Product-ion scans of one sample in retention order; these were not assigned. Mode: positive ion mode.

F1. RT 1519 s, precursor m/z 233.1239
(70.9985, 3)
(95.0315, 4)
(112.9583, 3)
(131.0451, 2)
(144.9994, 14)
(147.1401, 5)
(149.0784, 3)
(151.0888, 31)
(161.1917, 2)
(161.9889, 3)
(170.0037, 2)
(175.1777, 3)
(187.0085, 15)
(189.1790, 4)
(191.0314, 33)
(191.8705, 30)
(197.2423, 3)
(200.2120, 2)
(205.1480, 22)
(214.9209, 100)
(216.1683, 5)
(217.0925, 18)
(218.2023, 10)

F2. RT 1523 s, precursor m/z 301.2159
(155.0737, 2)
(159.0638, 2)
(168.1343, 2)
(173.0340, 50)
(174.1175, 76)
(196.9406, 2)
(207.2483, 4)
(242.2426, 3)
(255.1860, 20)
(256.0954, 100)
(259.9665, 5)
(281.2414, 2)
(283.1263, 3)
(284.1246, 17)
(285.2337, 4)

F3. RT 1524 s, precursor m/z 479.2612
(155.9994, 5)
(157.0672, 2)
(206.1488, 4)
(317.0338, 13)
(318.1198, 27)
(319.0835, 12)
(367.0877, 100)
(368.1653, 4)
(438.2640, 2)
(461.2043, 5)
(461.9243, 6)

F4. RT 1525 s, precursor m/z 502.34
(295.1288, 100)
(316.9807, 7)
(456.4377, 17)
(456.9676, 33)
(484.2075, 3)
(484.8058, 3)
(485.4094, 6)

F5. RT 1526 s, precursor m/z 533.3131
(190.1516, 34)
(247.1379, 12)
(279.3039, 23)
(283.9233, 16)
(296.0767, 14)
(296.9506, 12)
(297.8615, 6)
(322.1139, 8)
(371.0260, 10)
(379.4488, 13)
(393.3156, 19)
(398.9878, 15)
(403.2498, 25)
(406.1730, 11)
(410.0774, 18)
(413.3007, 24)
(417.0899, 16)
(419.8996, 12)
(420.9402, 5)
(431.1139, 10)
(435.1085, 100)
(459.7958, 21)
(469.3426, 15)
(473.3557, 36)
(475.4031, 23)
(477.5136, 22)
(487.2002, 7)
(488.0778, 46)
(491.2503, 10)
(496.1660, 15)
(497.3731, 46)
(502.4921, 74)
(503.1305, 7)
(515.1154, 55)
(515.6520, 10)
(517.7873, 57)

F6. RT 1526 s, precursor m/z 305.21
(120.1114, 3)
(135.1378, 2)
(139.1284, 3)
(150.9311, 19)
(165.0376, 7)
(177.2035, 2)
(189.0250, 9)
(191.0363, 10)
(193.9648, 2)
(199.0636, 3)
(203.1487, 5)
(205.2189, 6)
(207.1132, 27)
(208.0093, 8)
(211.2013, 21)
(213.2245, 6)
(220.1717, 5)
(223.1279, 4)
(231.1228, 13)
(235.2392, 8)
(238.9769, 5)
(246.1624, 4)
(247.2921, 2)
(247.9421, 3)
(249.0499, 2)
(257.2441, 11)
(259.1153, 16)
(260.7872, 3)
(262.2964, 8)
(263.2973, 5)
(269.1578, 24)
(277.2550, 3)
(287.1038, 100)

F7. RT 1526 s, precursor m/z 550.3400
(271.0506, 2)
(296.8830, 5)
(396.1293, 3)
(419.3269, 2)
(424.9650, 7)
(425.7459, 3)
(435.1573, 22)
(465.0756, 2)
(469.5285, 7)
(470.1204, 100)
(478.7266, 3)
(501.5361, 3)
(503.8085, 3)
(505.2818, 2)
(515.3992, 3)
(519.7551, 5)
(532.0431, 3)
(532.7121, 2)

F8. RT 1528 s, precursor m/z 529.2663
(168.0995, 6)
(210.9853, 4)
(262.8815, 3)
(271.9485, 6)
(285.3089, 48)
(303.0518, 93)
(322.1458, 9)
(335.3458, 9)
(349.1963, 2)
(362.2936, 2)
(368.1657, 4)
(377.1865, 8)
(401.3304, 4)
(403.2637, 9)
(415.1239, 2)
(421.3254, 6)
(423.2985, 2)
(424.1679, 5)
(430.9381, 6)
(443.3196, 6)
(465.0430, 2)
(479.0366, 3)
(482.6586, 7)
(483.2821, 11)
(484.4447, 4)
(484.9673, 9)
(485.5192, 7)
(497.2430, 6)
(511.2307, 100)
(512.0911, 3)
(515.1505, 14)

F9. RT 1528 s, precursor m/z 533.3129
(242.2172, 3)
(288.0307, 3)
(305.3257, 6)
(317.3664, 3)
(335.0524, 14)
(345.3285, 6)
(372.2980, 3)
(388.3264, 6)
(414.0782, 6)
(434.2403, 13)
(436.3365, 100)
(465.9866, 10)
(474.1155, 4)
(476.2771, 10)
(491.5945, 5)
(492.4024, 12)
(497.7544, 11)
(502.6539, 12)
(515.3085, 6)
(516.8591, 37)
(524.0718, 6)

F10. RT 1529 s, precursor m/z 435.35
(136.9872, 2)
(183.0842, 4)
(249.1214, 2)
(277.1267, 4)
(295.0686, 12)
(313.1672, 3)
(331.2898, 4)
(349.1874, 7)
(399.2800, 10)
(417.3018, 100)

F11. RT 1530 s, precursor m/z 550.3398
(249.1960, 2)
(325.1835, 42)
(341.0476, 6)
(386.4384, 3)
(436.3889, 14)
(451.2278, 2)
(453.1572, 2)
(470.3250, 5)
(471.1191, 100)
(487.5351, 3)
(491.1633, 5)
(492.1181, 2)
(509.3909, 4)
(533.2329, 43)

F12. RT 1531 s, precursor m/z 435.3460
(182.9972, 4)
(203.2595, 3)
(277.1905, 2)
(278.1198, 3)
(295.1173, 8)
(296.0713, 10)
(312.8683, 2)
(314.3358, 5)
(331.2804, 2)
(332.2806, 5)
(348.9164, 3)
(350.3960, 5)
(399.2503, 2)
(400.3854, 6)
(417.2725, 48)
(418.3036, 100)

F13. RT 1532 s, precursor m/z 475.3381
(414.4247, 4)
(419.3438, 3)
(432.2601, 5)
(433.2489, 2)
(456.3966, 3)
(457.3742, 100)
(458.3764, 23)

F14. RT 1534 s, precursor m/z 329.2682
(121.0583, 2)
(134.9424, 3)
(148.9957, 3)
(163.1685, 3)
(219.1658, 42)
(237.1220, 97)
(255.0804, 56)
(311.2192, 100)

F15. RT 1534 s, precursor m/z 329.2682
(123.0904, 2)
(135.0040, 3)
(135.9631, 5)
(143.0695, 2)
(172.0167, 4)
(219.0722, 4)
(220.1587, 28)
(237.0752, 25)
(238.1585, 95)
(255.0273, 18)
(256.0887, 54)
(312.1412, 100)

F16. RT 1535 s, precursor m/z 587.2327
(280.9334, 3)
(288.9737, 3)
(297.1619, 5)
(309.1368, 2)
(324.7816, 2)
(354.2525, 3)
(362.4016, 2)
(381.1354, 2)
(395.0588, 3)
(405.2995, 3)
(409.1565, 3)
(411.4004, 4)
(423.3705, 3)
(444.9390, 4)
(461.4358, 8)
(462.8912, 4)
(463.4252, 32)
(488.0709, 4)
(489.2637, 12)
(490.2104, 48)
(491.2388, 100)
(506.1476, 4)
(507.2896, 73)
(508.2517, 93)
(509.2370, 78)
(510.3121, 4)
(511.0307, 3)
(543.9621, 11)
(545.3530, 3)
(552.4962, 5)
(561.3196, 3)
(570.5135, 3)

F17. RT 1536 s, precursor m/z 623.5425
(219.2577, 6)
(237.2834, 6)
(254.9255, 5)
(297.3283, 7)
(311.1905, 3)
(315.2924, 3)
(369.3037, 29)
(371.3069, 3)
(480.2974, 4)
(486.9641, 4)
(494.7335, 2)
(498.2784, 5)
(541.6123, 2)
(549.4456, 100)
(551.6555, 2)
(563.4794, 5)
(565.1931, 7)
(567.1205, 27)
(567.7714, 4)
(576.9089, 3)
(577.8925, 10)
(579.9179, 2)
(589.1641, 5)
(599.7876, 2)
(605.1771, 11)
(606.1942, 2)

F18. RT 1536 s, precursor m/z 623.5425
(220.0424, 22)
(294.2371, 21)
(311.1705, 31)
(317.9517, 21)
(334.9486, 16)
(357.2950, 10)
(370.3495, 14)
(370.8708, 9)
(380.3397, 20)
(402.1624, 16)
(413.1189, 9)
(426.4077, 11)
(438.3626, 11)
(443.5061, 31)
(446.3023, 21)
(457.4253, 17)
(488.7682, 18)
(499.7468, 8)
(506.3383, 27)
(540.4545, 13)
(543.1452, 19)
(545.2208, 16)
(546.1921, 8)
(547.0452, 9)
(549.3266, 63)
(550.6869, 100)
(563.4839, 20)
(564.3899, 25)
(565.3787, 27)
(567.2097, 54)
(577.7849, 14)
(578.9619, 33)
(581.1246, 10)
(589.2396, 35)
(606.6471, 30)
(607.2484, 18)

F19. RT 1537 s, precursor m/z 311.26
(93.0364, 5)
(95.0571, 8)
(97.0112, 5)
(107.0236, 4)
(111.0373, 2)
(121.1313, 11)
(123.1149, 8)
(125.0652, 2)
(134.9902, 24)
(137.1738, 9)
(143.1666, 2)
(148.9713, 13)
(153.1617, 3)
(157.1221, 3)
(163.0092, 7)
(167.0831, 3)
(171.1364, 3)
(173.0824, 4)
(177.0515, 5)
(185.2289, 4)
(191.0247, 2)
(195.1431, 3)
(219.2100, 45)
(223.1846, 5)
(227.0058, 2)
(237.2549, 100)
(241.0948, 8)
(255.1039, 14)
(269.1260, 6)
(275.0029, 6)
(293.1618, 15)
(307.1878, 3)

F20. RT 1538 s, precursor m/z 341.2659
(110.9192, 13)
(147.1711, 14)
(165.0469, 17)
(167.1659, 7)
(190.0908, 10)
(200.9305, 11)
(207.0756, 13)
(210.1357, 41)
(211.0077, 10)
(216.1363, 7)
(220.9936, 9)
(223.1691, 11)
(228.1193, 17)
(228.9285, 22)
(235.1813, 12)
(246.1270, 38)
(249.1120, 8)
(255.9870, 17)
(263.2968, 33)
(264.2272, 46)
(280.3292, 86)
(281.1341, 83)
(285.1255, 37)
(298.3553, 100)
(299.2054, 55)
(303.2434, 8)
(305.3401, 17)
(307.2505, 8)
(311.2427, 21)
(311.8110, 8)
(313.2389, 25)
(322.1648, 55)
(323.3021, 82)
(324.9516, 9)
(326.8971, 10)
(331.6635, 11)

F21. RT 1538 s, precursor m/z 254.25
(80.9592, 3)
(97.0287, 2)
(108.9927, 5)
(111.0150, 2)
(113.9322, 5)
(122.9929, 5)
(127.9731, 3)
(135.0041, 7)
(136.9971, 5)
(142.1726, 5)
(149.1019, 9)
(163.1478, 10)
(170.0930, 4)
(177.1999, 4)
(184.1446, 4)
(198.1031, 2)
(212.1216, 3)
(219.1113, 74)
(237.1678, 100)

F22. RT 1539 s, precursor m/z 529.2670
(181.2023, 13)
(201.1941, 100)
(216.9816, 33)
(245.9608, 22)
(247.1272, 20)
(277.0026, 31)
(280.1211, 27)
(285.1940, 23)
(303.1022, 51)
(304.0233, 20)
(354.2432, 78)
(364.0821, 34)
(375.1672, 23)
(393.1586, 95)
(393.9593, 27)
(394.9244, 32)
(404.7902, 13)
(408.8341, 58)
(418.1133, 71)
(439.3305, 45)
(447.2845, 76)
(448.1667, 10)
(449.3664, 36)
(459.9786, 66)
(461.9167, 10)
(462.5179, 42)
(472.0895, 27)
(474.4509, 39)
(485.3780, 60)
(494.0749, 54)
(498.3263, 36)
(498.9811, 52)
(511.0815, 73)
(512.0755, 97)
(512.9783, 69)
(516.7005, 34)

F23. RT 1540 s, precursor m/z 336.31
(150.9770, 3)
(167.9419, 3)
(209.8485, 2)
(211.9366, 2)
(248.0048, 4)
(254.1845, 8)
(255.1603, 2)
(290.2431, 3)
(295.2475, 5)
(314.2826, 2)
(318.2190, 20)
(319.2396, 100)

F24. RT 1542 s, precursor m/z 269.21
(83.0017, 3)
(91.0572, 2)
(106.8521, 29)
(139.1650, 4)
(142.9694, 2)
(145.0529, 2)
(151.1086, 3)
(154.9692, 50)
(159.1653, 3)
(161.0966, 2)
(167.0289, 2)
(171.0088, 3)
(185.0661, 5)
(187.0670, 7)
(194.0032, 3)
(194.9997, 12)
(199.2240, 5)
(211.9521, 4)
(217.2461, 2)
(219.1688, 30)
(223.2733, 4)
(225.2026, 3)
(227.0131, 8)
(237.1447, 40)
(251.0821, 100)
(255.0826, 2)

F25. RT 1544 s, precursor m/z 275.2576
(88.8621, 27)
(107.0188, 100)
(145.0079, 3)
(168.1072, 4)
(168.9324, 11)
(184.0934, 3)
(191.1661, 2)
(193.0919, 5)
(215.1659, 4)
(229.9278, 4)
(233.0960, 10)
(234.0531, 2)
(241.8875, 3)
(245.1314, 3)
(246.2946, 6)
(247.2465, 6)
(257.2141, 22)
(260.0927, 9)

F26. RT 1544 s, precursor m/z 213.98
(88.0882, 2)
(97.1140, 2)
(118.9892, 3)
(120.1183, 5)
(150.0506, 7)
(157.9712, 20)
(161.1928, 2)
(164.1724, 4)
(166.9145, 4)
(172.9452, 100)
(178.9824, 2)
(185.0923, 17)
(186.1318, 4)
(194.9801, 21)
(195.9131, 11)
(197.2476, 14)

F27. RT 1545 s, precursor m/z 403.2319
(268.8120, 4)
(272.9466, 12)
(278.9821, 2)
(311.1583, 6)
(328.8144, 100)
(360.9079, 14)
(361.8825, 2)
(374.2951, 3)
(375.1323, 2)
(385.3813, 5)
(387.0843, 2)

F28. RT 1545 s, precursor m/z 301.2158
(104.9433, 3)
(129.0156, 3)
(133.1288, 2)
(159.0660, 2)
(165.9117, 9)
(173.0189, 100)
(185.1073, 2)
(199.1997, 3)
(224.9942, 3)
(231.2650, 6)
(233.1577, 3)
(241.0540, 12)
(245.1465, 5)
(255.0874, 90)
(259.0676, 5)
(260.0825, 6)
(265.2890, 19)
(267.1028, 2)
(272.9718, 3)
(283.0881, 66)
(284.1219, 3)

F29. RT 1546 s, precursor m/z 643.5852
(206.9780, 30)
(232.8647, 14)
(313.3164, 35)
(326.8662, 16)
(365.0416, 10)
(375.1139, 29)
(380.2979, 16)
(396.3341, 35)
(432.0078, 26)
(475.2849, 12)
(484.2840, 24)
(497.8947, 21)
(511.5504, 9)
(513.0000, 5)
(516.2657, 25)
(518.5000, 5)
(523.2065, 19)
(523.9512, 15)
(524.7500, 4)
(527.2512, 30)
(530.3027, 12)
(533.4418, 12)
(536.3380, 17)
(554.2892, 16)
(558.8902, 10)
(561.3334, 4)
(565.7530, 33)
(595.3649, 7)
(597.2904, 7)
(601.4860, 30)
(604.9446, 21)
(606.4460, 12)
(607.1478, 23)
(615.6754, 21)
(625.2673, 100)
(626.2485, 16)

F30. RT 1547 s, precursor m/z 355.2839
(139.0750, 2)
(151.1918, 4)
(161.0143, 2)
(167.2065, 6)
(175.0267, 7)
(179.1819, 3)
(181.1876, 3)
(245.3021, 31)
(255.0984, 2)
(263.2081, 75)
(265.2018, 10)
(266.9536, 2)
(281.0582, 4)
(287.1851, 10)
(297.2123, 3)
(300.1621, 2)
(309.0972, 3)
(313.1554, 68)
(314.0612, 69)
(326.1618, 2)
(331.1803, 21)
(332.0875, 13)
(332.6666, 3)
(337.1831, 100)
(345.8879, 2)

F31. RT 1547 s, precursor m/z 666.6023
(261.0365, 3)
(309.2425, 9)
(374.8718, 8)
(416.3704, 18)
(481.3247, 5)
(487.5285, 4)
(499.4260, 4)
(521.2162, 3)
(523.2050, 5)
(525.4430, 3)
(530.2761, 10)
(532.3414, 4)
(542.6489, 4)
(546.7548, 17)
(561.5433, 2)
(571.7417, 7)
(605.6117, 3)
(606.4360, 56)
(607.3401, 100)
(608.0168, 5)
(628.9532, 3)
(630.4612, 4)
(638.3670, 19)
(639.5853, 8)
(649.5142, 7)

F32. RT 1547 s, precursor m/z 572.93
(232.0618, 4)
(254.9094, 3)
(272.9435, 3)
(317.0377, 26)
(317.9713, 10)
(318.9270, 100)
(322.0198, 6)
(345.1009, 3)
(368.8869, 3)
(388.8619, 4)
(401.1749, 2)
(410.8071, 3)
(412.2842, 5)
(438.9722, 3)
(461.0708, 3)
(513.1449, 2)
(515.3976, 2)
(527.0327, 2)
(536.8090, 3)
(541.4608, 4)
(544.1599, 6)
(554.4800, 3)
(555.4739, 9)
(563.9214, 6)

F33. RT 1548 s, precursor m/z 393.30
(125.1590, 9)
(132.8389, 6)
(148.9865, 8)
(149.9269, 25)
(150.9508, 31)
(169.0632, 15)
(177.0828, 10)
(189.0295, 4)
(212.9709, 3)
(216.1240, 4)
(242.0376, 5)
(243.1545, 14)
(257.2883, 4)
(273.1796, 15)
(281.0963, 25)
(295.0576, 25)
(299.2785, 5)
(301.2764, 6)
(311.1063, 14)
(313.0118, 11)
(319.1473, 19)
(322.0257, 6)
(324.9697, 12)
(332.8554, 9)
(337.3003, 14)
(339.2792, 7)
(347.0891, 22)
(348.2925, 8)
(351.3095, 44)
(357.7258, 35)
(360.1137, 6)
(361.0331, 5)
(365.2156, 20)
(375.2059, 100)
(376.3250, 15)
(376.8594, 5)

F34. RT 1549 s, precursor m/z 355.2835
(121.0527, 7)
(132.9833, 5)
(151.9928, 6)
(175.1048, 6)
(176.1058, 14)
(230.2610, 4)
(241.1611, 5)
(246.1591, 35)
(247.2511, 4)
(258.1655, 11)
(263.1144, 8)
(264.0783, 70)
(266.2238, 13)
(282.1685, 14)
(283.8415, 10)
(286.2622, 4)
(288.1393, 8)
(297.1634, 6)
(300.2793, 5)
(301.1860, 13)
(306.2507, 11)
(311.3494, 10)
(312.3310, 11)
(314.1611, 48)
(314.8164, 15)
(315.3289, 32)
(321.0440, 5)
(325.3593, 6)
(328.2967, 19)
(332.1571, 16)
(333.2422, 20)
(336.9596, 6)
(337.6822, 8)
(338.2771, 100)
(339.3262, 6)
(341.3032, 15)

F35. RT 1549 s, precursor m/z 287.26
(94.9940, 9)
(96.8649, 24)
(101.1117, 5)
(105.0367, 10)
(108.9911, 14)
(115.1203, 23)
(132.8393, 5)
(137.1093, 4)
(161.0199, 10)
(162.0328, 5)
(162.8503, 7)
(171.0264, 4)
(173.0728, 8)
(178.9962, 7)
(185.1912, 10)
(186.9799, 8)
(189.0856, 15)
(199.2243, 15)
(203.1494, 5)
(204.9744, 12)
(213.0678, 37)
(217.1223, 21)
(218.9535, 13)
(227.0496, 10)
(228.0266, 19)
(230.2788, 14)
(231.1470, 30)
(241.0172, 19)
(245.0607, 21)
(245.9286, 54)
(254.9542, 34)
(257.1230, 5)
(259.1560, 46)
(269.1620, 100)
(270.1349, 15)
(273.0291, 15)

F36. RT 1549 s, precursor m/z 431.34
(201.1225, 3)
(226.9149, 2)
(330.3634, 4)
(334.2073, 3)
(344.0952, 3)
(347.9187, 3)
(360.1557, 3)
(363.1734, 10)
(413.2762, 100)

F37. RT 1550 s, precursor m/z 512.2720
(190.9173, 40)
(201.0448, 36)
(259.1122, 25)
(265.2081, 17)
(276.3012, 12)
(328.0584, 11)
(330.9808, 22)
(333.1601, 48)
(333.8544, 79)
(334.3643, 11)
(335.1400, 11)
(345.2477, 20)
(362.0496, 12)
(365.2721, 45)
(366.2920, 10)
(371.4482, 12)
(375.1199, 9)
(378.3483, 31)
(394.0363, 18)
(399.1970, 18)
(403.8492, 84)
(406.9946, 31)
(409.3405, 27)
(410.9208, 24)
(428.3183, 45)
(431.3344, 18)
(449.1783, 33)
(450.4731, 75)
(456.4176, 32)
(460.3121, 47)
(464.8044, 84)
(466.5418, 12)
(467.3661, 40)
(477.4818, 30)
(494.1937, 100)
(503.2348, 79)

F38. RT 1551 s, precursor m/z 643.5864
(241.3044, 49)
(244.1123, 13)
(277.0303, 8)
(287.2466, 15)
(291.2993, 14)
(313.9968, 28)
(349.1622, 32)
(375.2757, 9)
(380.1667, 4)
(387.1211, 25)
(406.0654, 24)
(424.2500, 5)
(447.2614, 37)
(461.4445, 50)
(466.1459, 21)
(482.1315, 16)
(498.8676, 8)
(523.0935, 28)
(531.5734, 24)
(541.0346, 9)
(554.3373, 24)
(555.4148, 28)
(559.3824, 15)
(562.2140, 10)
(565.3312, 60)
(567.1660, 18)
(579.3237, 29)
(584.0026, 30)
(590.0099, 34)
(591.4465, 18)
(599.1446, 59)
(608.1321, 100)
(609.0891, 53)
(616.4267, 48)
(618.2769, 41)

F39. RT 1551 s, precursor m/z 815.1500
(255.2773, 78)
(329.1190, 15)
(482.4814, 34)
(484.4984, 24)
(512.3890, 12)
(542.7591, 45)
(544.7388, 40)
(576.4728, 13)
(639.0000, 7)
(647.4330, 38)
(689.2607, 34)
(703.0551, 15)
(727.7369, 29)
(771.0000, 8)
(771.5730, 29)
(779.2581, 64)
(797.2357, 100)

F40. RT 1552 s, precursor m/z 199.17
(69.0056, 12)
(80.9281, 4)
(82.9882, 7)
(83.9650, 4)
(92.9817, 3)
(93.9467, 2)
(95.0377, 3)
(97.0639, 7)
(97.9780, 7)
(99.9562, 3)
(107.9789, 3)
(111.0020, 100)
(122.0949, 4)
(128.1359, 3)
(129.1008, 3)
(139.0713, 2)
(143.1683, 2)
(152.8290, 3)
(157.0651, 4)
(171.0165, 4)
(181.1693, 10)

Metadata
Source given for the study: sea water
Instrument: TSQ Vantage (Thermo Scientific)
Setting: coastal bay, surface water
Method: reverse phase LC, TSQ Vantage SRM, ESI
Material: surface seawater
Title: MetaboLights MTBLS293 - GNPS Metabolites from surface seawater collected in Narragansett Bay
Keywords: sea water
Accession: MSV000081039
